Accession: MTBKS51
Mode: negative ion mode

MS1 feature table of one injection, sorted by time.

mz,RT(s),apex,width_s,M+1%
173.872,305,8.3e0,4,-
132.865,305,7.9e0,4,-
896.333,305,6.3e0,6,-
815.190,305,6.1e0,4,-
949.277,305,4.1e0,3,-
207.026,306,4.3e1,4,-
189.019,306,6.1e0,5,-
137.008,306,4.9e1,41,-
119.051,306,3.1e1,3,-
119.048,307,2.1e1,5,-
515.022,307,2.0e1,3,-
798.307,307,1.2e1,4,-
617.246,307,1.2e1,4,-
134.866,307,1.1e1,10,-
103.918,307,1.0e1,5,-
615.224,308,1.0e1,3,-
778.308,308,5.1e0,5,-
504.076,309,7.1e0,4,-
271.148,309,6.8e0,3,-
497.052,309,4.7e0,4,-
118.993,309,7.1e0,7,-
658.069,309,5.1e0,4,-
174.869,310,8.0e0,4,-
724.152,310,4.1e0,3,-
101.020,311,5.1e0,5,-
439.160,311,4.8e1,3,-
425.176,311,5.1e0,4,-
533.159,312,4.7e1,4,-
353.105,312,4.3e1,6,-
679.127,312,1.7e1,3,-
190.927,312,5.1e0,6,-
371.111,313,2.6e1,3,-
134.873,313,1.5e1,4,-
583.079,313,4.6e0,4,-
123.897,314,4.1e0,6,-
136.866,314,4.1e0,4,-
133.011,315,1.4e1,10,-
429.175,315,8.6e0,4,-
223.056,315,2.9e1,4,-
170.836,315,1.6e1,7,-
